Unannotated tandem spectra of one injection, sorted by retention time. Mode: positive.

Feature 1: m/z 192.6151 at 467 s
97.966 : 46,
101.956 : 44,
103.984 : 25,
104.999 : 74,
105.071 : 42,
110.976 : 77,
112.991 : 43,
119.014 : 37,
119.085 : 100,
121.068 : 30,
128.017 : 36,
131.002 : 36,
131.084 : 33,
133.964 : 38,
134.095 : 35,
135.053 : 37,
136.047 : 36,
146.034 : 44,
147.051 : 35,
149.017 : 33,
151.048 : 35,
153.018 : 29,
155.044 : 30,
158.981 : 33,
163.004 : 33,
165.027 : 33,
167.079 : 37,
169.019 : 32,
171.033 : 31,
177.067 : 31,
181.052 : 28,
184.003 : 45,
185.048 : 24,
187.080 : 36,
188.976 : 32,
189.045 : 41

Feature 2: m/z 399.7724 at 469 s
150.049 : 27,
163.013 : 25,
179.085 : 20,
214.988 : 18,
220.936 : 28,
240.103 : 23,
265.985 : 19,
271.928 : 23,
277.145 : 20,
293.174 : 22,
296.208 : 19,
298.229 : 17,
299.194 : 21,
300.916 : 18,
311.667 : 19,
313.206 : 63,
313.243 : 19,
315.884 : 24,
315.923 : 27,
321.211 : 53,
322.208 : 24,
331.215 : 33,
332.241 : 19,
334.232 : 22,
335.204 : 20,
339.225 : 100,
340.226 : 21,
343.194 : 36,
346.739 : 20,
355.221 : 23,
357.230 : 26,
357.747 : 17,
358.149 : 20,
366.868 : 20,
367.330 : 21,
387.452 : 21

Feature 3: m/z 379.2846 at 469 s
106.950 : 37,
112.033 : 51,
123.091 : 41,
154.937 : 47,
184.005 : 42,
184.070 : 38,
206.929 : 36,
209.077 : 53,
214.069 : 42,
214.935 : 57,
216.897 : 36,
220.908 : 40,
237.118 : 42,
244.097 : 39,
259.122 : 57,
278.894 : 100,
292.912 : 48,
295.200 : 53,
298.892 : 39,
299.192 : 40,
303.181 : 48,
312.849 : 43,
314.902 : 52,
319.196 : 74,
320.202 : 53,
321.180 : 52,
327.182 : 37,
332.920 : 44,
337.209 : 40,
338.215 : 60,
339.228 : 44,
345.225 : 36,
355.225 : 56,
365.166 : 51,
376.877 : 39,
377.179 : 43

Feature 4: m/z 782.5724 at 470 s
104.106 : 12,
120.969 : 11,
125.120 : 12,
146.983 : 59,
147.987 : 11,
164.014 : 15,
165.160 : 12,
184.075 : 100,
314.262 : 10,
325.221 : 13,
326.207 : 10,
340.303 : 14,
389.335 : 10,
432.768 : 14,
490.862 : 11,
504.340 : 11,
518.127 : 12,
530.348 : 10,
548.336 : 14,
556.292 : 12,
577.531 : 16,
578.517 : 24,
585.121 : 10,
599.511 : 14,
600.516 : 15,
609.110 : 10,
639.583 : 12,
645.772 : 10,
678.711 : 13,
699.693 : 12,
723.496 : 71,
724.486 : 18,
724.528 : 14,
735.581 : 12,
776.438 : 10,
782.575 : 55

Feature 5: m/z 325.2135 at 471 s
75.962 : 5,
97.991 : 46,
105.068 : 40,
105.109 : 54,
140.918 : 44,
152.949 : 56,
183.202 : 20,
200.949 : 40,
214.117 : 52,
214.221 : 12,
218.898 : 50,
225.890 : 57,
226.910 : 37,
262.931 : 100,
263.113 : 49,
270.182 : 33,
272.927 : 57,
274.893 : 35,
299.891 : 53,
300.912 : 29

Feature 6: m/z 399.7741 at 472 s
129.109 : 27,
135.007 : 36,
177.090 : 28,
194.940 : 27,
258.882 : 27,
269.071 : 29,
279.206 : 29,
295.198 : 52,
301.033 : 26,
301.140 : 30,
302.897 : 30,
305.038 : 30,
313.207 : 100,
314.213 : 26,
317.197 : 44,
318.155 : 27,
319.200 : 30,
321.213 : 68,
322.213 : 88,
322.393 : 44,
322.890 : 31,
331.218 : 89,
339.099 : 31,
339.223 : 68,
343.080 : 35,
343.172 : 37,
348.881 : 34,
353.247 : 25,
354.873 : 28,
357.225 : 30,
358.165 : 26,
358.241 : 25,
358.888 : 26,
366.152 : 34,
377.770 : 29,
381.267 : 36

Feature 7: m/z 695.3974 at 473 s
168.102 : 24,
184.073 : 62,
263.976 : 16,
279.133 : 12,
318.215 : 14,
322.872 : 18,
337.204 : 18,
366.228 : 14,
370.901 : 6,
383.911 : 15,
385.187 : 16,
417.247 : 16,
424.904 : 9,
449.808 : 10,
478.711 : 4,
491.135 : 12,
498.497 : 5,
498.813 : 16,
504.353 : 9,
514.789 : 10,
516.290 : 16,
553.257 : 20,
561.736 : 9,
567.231 : 13,
568.753 : 14,
579.301 : 18,
582.846 : 13,
595.094 : 10,
596.712 : 9,
607.166 : 6,
627.150 : 17,
640.457 : 13,
641.717 : 19,
692.484 : 6,
693.537 : 13,
695.397 : 100

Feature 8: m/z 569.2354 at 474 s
123.040 : 7,
123.115 : 5,
137.133 : 6,
158.969 : 5,
165.166 : 5,
220.130 : 5,
222.021 : 5,
226.953 : 6,
265.083 : 5,
282.913 : 5,
286.877 : 5,
302.146 : 8,
305.160 : 6,
313.208 : 5,
352.948 : 5,
367.337 : 5,
369.071 : 5,
374.320 : 5,
375.249 : 5,
378.196 : 5,
390.860 : 5,
390.907 : 7,
392.798 : 7,
451.379 : 5,
458.856 : 5,
464.835 : 5,
466.764 : 4,
467.921 : 4,
474.809 : 5,
490.368 : 10,
495.046 : 6,
499.169 : 6,
509.780 : 5,
513.188 : 5,
566.354 : 7,
569.234 : 100

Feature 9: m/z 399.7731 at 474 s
86.098 : 17,
120.996 : 15,
194.932 : 16,
211.052 : 13,
217.146 : 24,
240.134 : 20,
262.910 : 13,
272.155 : 16,
295.092 : 16,
295.195 : 39,
296.204 : 17,
296.900 : 14,
311.200 : 15,
312.891 : 15,
313.207 : 41,
319.192 : 13,
321.216 : 41,
322.219 : 14,
331.214 : 38,
332.854 : 21,
332.880 : 16,
334.916 : 14,
337.215 : 14,
338.865 : 17,
338.909 : 13,
339.222 : 100,
340.220 : 20,
341.225 : 14,
342.229 : 22,
343.224 : 15,
351.066 : 16,
357.229 : 24,
358.244 : 16,
375.191 : 15,
377.275 : 15,
379.261 : 13

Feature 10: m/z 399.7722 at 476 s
119.947 : 19,
143.003 : 20,
165.160 : 21,
184.077 : 22,
206.932 : 19,
214.183 : 19,
219.022 : 20,
239.240 : 21,
240.195 : 21,
250.154 : 24,
263.902 : 19,
264.946 : 22,
272.161 : 28,
280.071 : 19,
281.158 : 18,
282.274 : 23,
295.194 : 56,
298.198 : 21,
312.896 : 23,
313.210 : 82,
314.210 : 42,
321.215 : 43,
331.217 : 60,
337.207 : 19,
339.221 : 100,
340.234 : 24,
340.883 : 22,
346.932 : 19,
356.893 : 20,
357.239 : 23,
358.229 : 32

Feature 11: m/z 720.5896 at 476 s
98.982 : 9,
124.999 : 5,
135.009 : 9,
184.074 : 100,
185.076 : 14,
186.226 : 5,
187.115 : 5,
201.166 : 7,
290.169 : 5,
321.148 : 9,
364.870 : 5,
369.205 : 6,
370.886 : 6,
377.302 : 6,
390.336 : 7,
450.843 : 5,
480.376 : 5,
482.271 : 8,
482.358 : 5,
504.360 : 6,
516.751 : 6,
537.490 : 7,
553.267 : 8,
554.267 : 7,
561.793 : 6,
567.771 : 6,
569.235 : 7,
574.740 : 7,
585.506 : 5,
626.756 : 5,
640.749 : 6,
651.413 : 6,
652.099 : 5,
656.181 : 6,
718.560 : 5,
720.592 : 25

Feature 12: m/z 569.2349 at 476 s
117.959 : 7,
134.998 : 7,
158.966 : 7,
161.964 : 11,
227.953 : 8,
239.098 : 6,
239.243 : 7,
282.923 : 6,
283.265 : 8,
301.893 : 10,
313.215 : 7,
321.115 : 8,
322.869 : 7,
327.210 : 8,
379.125 : 10,
382.921 : 8,
392.857 : 8,
393.895 : 6,
403.864 : 7,
423.015 : 9,
426.839 : 7,
430.849 : 8,
449.192 : 6,
449.875 : 8,
452.395 : 8,
471.821 : 7,
488.845 : 8,
490.386 : 14,
505.136 : 6,
511.296 : 7,
511.917 : 9,
515.716 : 12,
523.336 : 6,
525.337 : 9,
566.435 : 7,
569.235 : 100

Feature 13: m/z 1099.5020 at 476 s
117.091 : 5,
301.143 : 3,
468.455 : 5,
554.252 : 3,
564.740 : 5,
569.235 : 100,
569.375 : 5,
569.703 : 3,
570.239 : 36,
570.663 : 4,
570.910 : 3,
571.231 : 16,
572.210 : 3,
572.230 : 3,
572.252 : 4,
572.260 : 4,
575.585 : 3,
579.535 : 4,
622.757 : 4,
624.780 : 3,
626.562 : 3,
706.781 : 4,
719.680 : 4,
742.561 : 5,
769.601 : 4,
815.583 : 4,
866.384 : 5,
925.784 : 3,
938.678 : 3,
938.751 : 4,
943.990 : 3,
964.555 : 4,
966.336 : 4,
968.521 : 3,
973.638 : 4,
1060.553 : 3

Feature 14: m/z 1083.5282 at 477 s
252.129 : 28,
341.324 : 4,
416.223 : 7,
548.816 : 29,
553.264 : 91,
554.093 : 10,
554.262 : 100,
554.313 : 20,
555.280 : 33,
691.316 : 14,
743.570 : 19,
754.726 : 20,
757.177 : 25,
769.571 : 28,
782.578 : 17,
807.583 : 12,
874.692 : 28,
889.535 : 20,
902.707 : 39,
938.611 : 25,
943.055 : 31,
944.945 : 12,
967.208 : 22,
975.066 : 25,
977.604 : 35,
1008.067 : 33,
1015.670 : 6,
1016.526 : 27,
1035.799 : 15

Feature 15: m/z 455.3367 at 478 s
125.000 : 17,
138.028 : 12,
146.978 : 12,
154.942 : 12,
166.059 : 14,
169.022 : 15,
180.965 : 17,
198.959 : 18,
211.029 : 15,
235.985 : 15,
246.095 : 14,
258.044 : 15,
280.915 : 19,
281.212 : 15,
292.901 : 14,
295.198 : 17,
314.707 : 21,
315.212 : 13,
319.203 : 18,
320.207 : 12,
320.866 : 17,
321.216 : 18,
322.880 : 21,
331.212 : 16,
337.200 : 13,
345.218 : 14,
350.850 : 12,
353.229 : 16,
357.235 : 14,
387.898 : 13,
391.127 : 17,
405.289 : 15,
419.148 : 23,
438.880 : 17,
453.322 : 13,
455.335 : 100

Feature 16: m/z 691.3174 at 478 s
125.004 : 21,
135.005 : 19,
146.983 : 21,
178.962 : 18,
184.076 : 83,
185.079 : 15,
259.084 : 18,
312.958 : 14,
324.875 : 14,
335.219 : 15,
337.094 : 12,
350.891 : 11,
356.930 : 23,
394.180 : 16,
409.088 : 17,
426.839 : 17,
432.718 : 10,
463.849 : 16,
510.873 : 15,
533.768 : 12,
538.820 : 20,
541.753 : 15,
546.781 : 14,
553.256 : 15,
554.255 : 16,
558.811 : 11,
560.440 : 13,
582.760 : 14,
586.802 : 12,
593.746 : 10,
613.815 : 11,
642.287 : 14,
669.318 : 17,
673.536 : 17,
689.431 : 22,
691.320 : 100

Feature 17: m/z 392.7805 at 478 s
132.040 : 45,
162.945 : 33,
168.040 : 32,
184.078 : 28,
195.013 : 36,
246.151 : 37,
253.150 : 48,
258.047 : 26,
276.896 : 36,
295.193 : 36,
307.193 : 28,
312.907 : 38,
313.141 : 26,
313.213 : 55,
319.033 : 31,
319.202 : 55,
321.213 : 62,
322.210 : 26,
322.862 : 30,
325.209 : 25,
326.876 : 28,
331.034 : 33,
331.219 : 26,
332.230 : 29,
333.239 : 27,
339.221 : 100,
343.242 : 30,
344.874 : 40,
349.052 : 24,
350.243 : 27,
352.859 : 30,
374.270 : 41,
380.805 : 26,
381.170 : 28

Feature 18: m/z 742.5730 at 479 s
125.004 : 6,
146.980 : 7,
183.792 : 6,
184.074 : 100,
185.078 : 7,
226.947 : 6,
240.232 : 7,
264.924 : 6,
273.108 : 8,
345.166 : 6,
380.277 : 6,
400.236 : 6,
435.090 : 7,
447.283 : 8,
448.108 : 6,
466.235 : 7,
473.184 : 6,
482.162 : 6,
537.528 : 12,
553.400 : 6,
553.817 : 7,
554.796 : 7,
574.764 : 7,
599.508 : 12,
600.540 : 8,
603.509 : 7,
605.559 : 19,
610.825 : 8,
619.775 : 8,
681.389 : 6,
682.782 : 8,
683.502 : 15,
684.509 : 15,
685.562 : 7,
712.565 : 7,
742.582 : 11

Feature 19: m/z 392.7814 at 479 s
113.131 : 38,
149.026 : 44,
184.077 : 36,
198.976 : 33,
222.027 : 34,
223.093 : 31,
224.060 : 31,
270.165 : 39,
280.858 : 35,
282.913 : 33,
292.912 : 33,
294.901 : 30,
300.088 : 31,
304.948 : 40,
307.197 : 31,
313.210 : 81,
314.213 : 28,
314.841 : 36,
320.200 : 33,
321.219 : 47,
322.211 : 56,
327.225 : 30,
335.216 : 38,
335.919 : 37,
337.209 : 37,
339.222 : 100,
340.224 : 35,
356.257 : 32,
357.227 : 40,
359.888 : 40,
362.255 : 32,
363.241 : 34,
370.277 : 33,
371.273 : 46,
371.764 : 34,
390.230 : 38

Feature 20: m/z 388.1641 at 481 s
91.057 : 21,
118.966 : 18,
125.002 : 20,
147.118 : 100,
148.122 : 22,
161.131 : 14,
188.919 : 17,
189.174 : 16,
224.108 : 16,
239.129 : 21,
253.055 : 15,
258.233 : 20,
264.057 : 16,
275.167 : 20,
281.890 : 17,
292.915 : 18,
295.196 : 19,
299.192 : 16,
313.205 : 27,
322.247 : 16,
323.219 : 16,
331.237 : 16,
337.218 : 14,
342.885 : 19,
343.899 : 19,
347.136 : 20,
355.251 : 23,
357.231 : 20,
357.265 : 24,
360.848 : 23,
365.138 : 20,
366.834 : 16,
386.066 : 22

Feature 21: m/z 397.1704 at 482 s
133.105 : 14,
147.118 : 100,
148.123 : 28,
155.026 : 10,
161.133 : 24,
162.141 : 10,
163.022 : 10,
189.168 : 42,
198.915 : 12,
224.105 : 10,
243.131 : 10,
295.201 : 10,
321.216 : 17,
326.200 : 10,
338.129 : 11,
338.312 : 11,
339.218 : 31,
339.291 : 14,
343.204 : 11,
347.140 : 12,
356.140 : 20,
357.233 : 16,
365.147 : 22,
372.904 : 11,
374.147 : 21,
380.906 : 14,
381.166 : 10

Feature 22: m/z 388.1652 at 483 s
119.090 : 26,
147.116 : 16,
161.138 : 12,
162.133 : 22,
184.073 : 13,
208.941 : 28,
214.917 : 15,
222.939 : 15,
235.087 : 16,
240.877 : 11,
268.940 : 17,
273.121 : 17,
280.085 : 13,
296.194 : 19,
302.904 : 13,
313.198 : 14,
313.222 : 15,
314.216 : 22,
318.993 : 13,
320.909 : 16,
324.896 : 12,
325.187 : 12,
330.940 : 16,
331.226 : 24,
335.714 : 27,
345.215 : 100,
363.221 : 42,
364.236 : 14,
365.151 : 24,
365.261 : 24,
367.658 : 26,
374.755 : 22

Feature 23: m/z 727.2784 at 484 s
147.960 : 10,
176.075 : 12,
183.070 : 14,
189.162 : 13,
247.242 : 12,
265.255 : 14,
291.194 : 12,
313.208 : 15,
337.277 : 62,
338.281 : 67,
339.290 : 32,
365.311 : 15,
392.295 : 12,
393.295 : 11,
441.243 : 11,
466.317 : 14,
485.432 : 15,
492.830 : 11,
496.824 : 13,
504.344 : 11,
506.344 : 13,
523.459 : 16,
542.487 : 12,
543.519 : 17,
544.508 : 13,
564.802 : 17,
585.540 : 16,
586.527 : 14,
587.539 : 11,
589.592 : 11,
628.736 : 12,
659.288 : 100,
659.387 : 12,
660.294 : 55,
667.471 : 14,
724.506 : 14

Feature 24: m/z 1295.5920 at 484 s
653.574 : 8,
659.301 : 100,
659.990 : 21,
660.298 : 27,
661.299 : 29,
663.164 : 27,
663.271 : 23,
663.717 : 28,
675.272 : 25,
742.523 : 23,
744.303 : 46,
760.609 : 29,
782.556 : 36,
812.358 : 17,
888.638 : 32,
978.961 : 24,
1087.989 : 27,
1162.482 : 36,
1169.911 : 46,
1172.519 : 26,
1177.991 : 41,
1194.387 : 34,
1226.751 : 25,
1291.733 : 24,
1293.507 : 21,
1295.591 : 23

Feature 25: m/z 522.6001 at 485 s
110.109 : 12,
167.981 : 12,
184.076 : 11,
242.948 : 14,
300.919 : 15,
303.268 : 11,
316.057 : 15,
328.970 : 8,
331.219 : 11,
339.235 : 15,
341.195 : 9,
342.877 : 11,
348.167 : 14,
348.859 : 15,
349.193 : 8,
350.966 : 10,
357.239 : 11,
360.866 : 17,
368.922 : 12,
369.194 : 14,
378.041 : 14,
388.840 : 17,
390.844 : 13,
408.915 : 13,
413.285 : 8,
426.325 : 12,
437.238 : 15,
437.971 : 9,
438.834 : 9,
451.481 : 12,
455.252 : 10,
483.137 : 11,
504.335 : 10,
516.005 : 9,
519.120 : 12,
522.600 : 100

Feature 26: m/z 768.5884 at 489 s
146.980 : 10,
147.007 : 5,
164.012 : 5,
184.073 : 100,
185.078 : 17,
191.103 : 8,
195.174 : 6,
204.093 : 5,
226.959 : 6,
294.935 : 5,
341.302 : 5,
413.269 : 11,
441.255 : 5,
447.106 : 5,
538.880 : 6,
561.536 : 5,
563.483 : 5,
565.549 : 5,
565.762 : 6,
583.515 : 5,
585.484 : 9,
625.485 : 5,
628.551 : 5,
629.544 : 5,
629.584 : 6,
643.452 : 7,
677.343 : 5,
707.509 : 6,
709.520 : 19,
710.517 : 7,
710.540 : 7,
727.471 : 6,
765.447 : 5,
766.537 : 5,
766.583 : 12,
768.590 : 15

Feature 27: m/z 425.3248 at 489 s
125.008 : 78,
135.117 : 48,
140.918 : 45,
154.947 : 45,
156.975 : 40,
163.015 : 57,
180.042 : 45,
181.034 : 42,
212.985 : 44,
220.942 : 42,
224.916 : 48,
234.904 : 44,
240.927 : 47,
258.044 : 43,
313.209 : 54,
314.214 : 71,
321.217 : 100,
322.855 : 50,
325.215 : 49,
336.868 : 41,
339.209 : 53,
341.133 : 62,
342.844 : 46,
343.189 : 63,
343.844 : 43,
344.216 : 41,
344.848 : 62,
349.212 : 58,
350.224 : 47,
357.246 : 50,
359.239 : 44,
361.207 : 46,
381.272 : 61,
383.915 : 42,
416.305 : 46,
416.816 : 64

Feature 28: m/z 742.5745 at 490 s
104.110 : 7,
143.000 : 7,
146.981 : 6,
147.991 : 7,
156.133 : 6,
159.044 : 6,
184.075 : 100,
209.084 : 7,
239.243 : 5,
267.275 : 6,
288.920 : 6,
313.275 : 6,
380.052 : 7,
398.876 : 7,
404.168 : 7,
420.861 : 9,
444.304 : 7,
478.343 : 7,
496.362 : 7,
537.522 : 10,
540.646 : 7,
550.832 : 5,
559.555 : 6,
584.875 : 5,
589.752 : 7,
599.530 : 10,
604.541 : 5,
605.495 : 6,
605.552 : 10,
618.760 : 6,
634.761 : 6,
683.499 : 10,
683.517 : 16,
684.514 : 7,
728.646 : 6,
740.584 : 7

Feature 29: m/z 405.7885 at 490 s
77.953 : 32,
104.107 : 36,
108.041 : 28,
111.124 : 32,
139.018 : 30,
179.104 : 36,
250.179 : 32,
262.249 : 38,
264.270 : 100,
292.906 : 30,
295.213 : 72,
304.204 : 37,
305.222 : 33,
306.231 : 36,
310.891 : 33,
313.210 : 76,
314.212 : 59,
315.246 : 40,
321.211 : 50,
321.234 : 30,
323.223 : 50,
332.241 : 33,
334.272 : 30,
335.251 : 34,
337.215 : 32,
338.389 : 34,
339.222 : 30,
343.191 : 36,
344.198 : 36,
344.268 : 36,
348.045 : 38,
354.239 : 33,
357.249 : 29,
377.167 : 28,
377.264 : 32,
385.464 : 33

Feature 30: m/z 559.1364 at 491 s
173.082 : 10,
211.092 : 8,
223.099 : 11,
255.102 : 9,
259.978 : 8,
283.962 : 9,
298.239 : 12,
301.214 : 100,
301.264 : 13,
302.216 : 19,
303.235 : 8,
304.322 : 8,
308.910 : 12,
311.134 : 9,
323.116 : 10,
337.196 : 20,
354.888 : 8,
364.288 : 10,
365.299 : 8,
379.765 : 11,
382.286 : 9,
399.786 : 9,
427.830 : 9,
429.248 : 12,
429.788 : 9,
430.799 : 14,
432.176 : 9,
433.302 : 11,
433.820 : 9,
476.215 : 9,
478.317 : 7,
478.358 : 12,
492.393 : 8,
557.405 : 8,
557.452 : 10,
559.138 : 73

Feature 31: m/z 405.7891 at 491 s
124.038 : 30,
136.931 : 41,
137.131 : 31,
150.085 : 58,
163.019 : 40,
179.136 : 45,
181.034 : 31,
184.076 : 85,
192.138 : 34,
221.184 : 34,
237.161 : 36,
250.179 : 100,
264.269 : 68,
266.178 : 63,
274.164 : 50,
275.137 : 39,
279.213 : 37,
295.208 : 38,
297.229 : 34,
298.102 : 36,
313.208 : 41,
314.319 : 44,
319.202 : 34,
321.212 : 43,
331.215 : 32,
333.248 : 32,
334.252 : 37,
337.120 : 52,
337.207 : 66,
338.209 : 37,
339.213 : 37,
340.222 : 47,
343.195 : 38,
363.184 : 36,
365.242 : 33,
399.210 : 40

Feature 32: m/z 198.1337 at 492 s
95.052 : 57,
98.980 : 34,
108.962 : 51,
114.094 : 48,
116.000 : 33,
128.926 : 39,
138.943 : 47,
138.964 : 47,
142.014 : 52,
144.038 : 10,
153.982 : 38,
156.958 : 54,
158.157 : 39,
158.963 : 41,
174.975 : 100,
175.004 : 66,
176.981 : 41,
186.829 : 35

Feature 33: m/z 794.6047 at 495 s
146.978 : 7,
166.172 : 9,
184.074 : 100,
207.138 : 7,
265.259 : 8,
288.927 : 8,
307.301 : 8,
366.891 : 8,
370.204 : 8,
370.882 : 7,
374.312 : 8,
377.248 : 8,
381.291 : 12,
437.122 : 7,
437.188 : 8,
438.775 : 9,
439.219 : 11,
440.257 : 7,
519.333 : 7,
545.823 : 8,
555.917 : 8,
578.520 : 7,
589.547 : 12,
591.570 : 7,
606.551 : 9,
611.542 : 8,
627.504 : 8,
667.486 : 8,
732.489 : 12,
733.525 : 17,
735.534 : 25,
736.520 : 11,
737.536 : 11,
791.583 : 16,
792.572 : 12,
794.608 : 27

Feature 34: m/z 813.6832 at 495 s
107.965 : 5,
150.129 : 5,
158.969 : 4,
168.066 : 5,
184.075 : 100,
185.077 : 9,
186.077 : 5,
207.997 : 17,
339.296 : 7,
360.848 : 4,
366.133 : 5,
381.296 : 6,
390.863 : 5,
454.180 : 4,
455.019 : 4,
457.289 : 7,
460.268 : 5,
482.913 : 5,
491.303 : 5,
522.581 : 5,
587.555 : 4,
614.431 : 5,
627.512 : 5,
633.516 : 4,
649.160 : 5,
684.525 : 5,
743.567 : 4,
743.624 : 5,
751.522 : 8,
754.879 : 5,
756.570 : 4,
795.711 : 4,
810.524 : 4,
811.506 : 5,
811.541 : 5,
813.677 : 6

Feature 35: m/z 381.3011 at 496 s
95.083 : 28,
97.065 : 36,
109.101 : 27,
111.116 : 35,
112.029 : 82,
119.003 : 32,
124.120 : 29,
131.002 : 100,
132.006 : 44,
134.986 : 28,
149.013 : 26,
153.003 : 28,
154.947 : 24,
179.175 : 22,
198.979 : 30,
207.195 : 23,
223.049 : 55,
242.065 : 30,
271.311 : 30,
295.188 : 23,
296.091 : 21,
305.194 : 30,
313.203 : 26,
314.216 : 28,
323.226 : 34,
325.280 : 28,
327.216 : 24,
341.235 : 57,
342.240 : 44,
345.233 : 27,
359.251 : 24,
359.933 : 26,
362.248 : 23,
363.264 : 26,
364.250 : 23,
378.257 : 25

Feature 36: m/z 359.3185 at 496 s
95.087 : 84,
96.095 : 24,
97.083 : 32,
97.102 : 29,
103.077 : 23,
109.103 : 98,
110.118 : 38,
117.096 : 35,
123.116 : 30,
135.111 : 25,
137.131 : 32,
139.110 : 26,
141.160 : 24,
149.134 : 28,
150.991 : 30,
152.150 : 32,
155.004 : 21,
163.146 : 30,
165.171 : 21,
167.146 : 22,
183.172 : 24,
227.097 : 22,
227.214 : 28,
249.117 : 38,
254.882 : 25,
257.102 : 34,
259.087 : 26,
267.275 : 28,
269.237 : 23,
312.891 : 26,
326.905 : 30,
333.254 : 22,
340.229 : 28,
341.258 : 30,
341.310 : 100,
357.254 : 28

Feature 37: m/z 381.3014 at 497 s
103.024 : 35,
109.101 : 30,
112.028 : 76,
113.034 : 33,
114.024 : 29,
131.003 : 95,
131.161 : 27,
149.017 : 66,
188.061 : 27,
208.007 : 26,
209.041 : 29,
209.079 : 25,
219.075 : 25,
223.050 : 55,
231.001 : 25,
252.154 : 30,
269.151 : 38,
270.318 : 25,
279.908 : 26,
290.685 : 31,
295.191 : 40,
301.175 : 29,
321.215 : 38,
323.224 : 48,
324.231 : 65,
326.239 : 25,
331.215 : 42,
339.223 : 50,
341.238 : 100,
342.246 : 57,
350.228 : 25,
357.232 : 44,
359.247 : 57,
360.254 : 43,
363.235 : 31,
363.266 : 25

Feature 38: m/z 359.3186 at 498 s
95.088 : 24,
107.083 : 21,
109.100 : 100,
110.103 : 21,
111.127 : 26,
123.121 : 34,
123.155 : 29,
125.133 : 26,
131.004 : 25,
131.107 : 30,
135.118 : 23,
145.119 : 23,
241.109 : 20,
241.131 : 21,
245.072 : 36,
246.063 : 22,
257.178 : 19,
263.075 : 21,
265.145 : 19,
266.176 : 20,
268.862 : 22,
278.923 : 20,
279.143 : 18,
316.917 : 22,
321.219 : 20,
323.227 : 35,
323.262 : 31,
324.226 : 19,
325.248 : 21,
329.175 : 28,
331.222 : 20,
339.218 : 40,
341.241 : 63,
342.239 : 24,
349.416 : 24,
357.232 : 20

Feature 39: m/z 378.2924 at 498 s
89.059 : 8,
95.085 : 9,
103.024 : 8,
112.029 : 100,
113.033 : 7,
121.034 : 8,
130.997 : 26,
149.016 : 7,
208.144 : 9,
223.052 : 42,
224.053 : 15,
225.050 : 9,
242.899 : 8,
245.160 : 56,
245.277 : 9,
246.160 : 7,
247.157 : 7,
254.997 : 8,
277.095 : 8,
294.925 : 9,
295.195 : 8,
305.212 : 8,
312.910 : 10,
313.201 : 8,
322.213 : 11,
323.227 : 19,
335.240 : 7,
339.225 : 8,
341.237 : 27,
343.239 : 10,
351.171 : 9,
357.235 : 9,
359.251 : 13,
361.248 : 8,
376.322 : 7,
378.297 : 15

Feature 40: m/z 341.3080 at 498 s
99.083 : 33,
105.982 : 13,
107.092 : 43,
131.005 : 66,
152.952 : 31,
153.030 : 44,
188.126 : 69,
191.182 : 22,
195.066 : 36,
206.903 : 24,
213.089 : 35,
224.907 : 29,
227.100 : 32,
233.044 : 24,
239.154 : 29,
262.910 : 33,
273.134 : 14,
279.293 : 40,
289.126 : 24,
290.210 : 28,
293.252 : 35,
303.282 : 25,
313.212 : 26,
319.203 : 20,
321.215 : 40,
322.197 : 28,
323.233 : 46,
328.223 : 19,
339.162 : 31,
339.225 : 100,
339.257 : 5,
339.371 : 29

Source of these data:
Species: Homo sapiens
Acquired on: maXis
Method: maXis qTOF, positive mode
Extract: ethyl acetate then methanol
Material: sputum
Clinical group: cystic fibrosis
Title: 4y longitudinal
Tags: cystic fibrosis, sputum
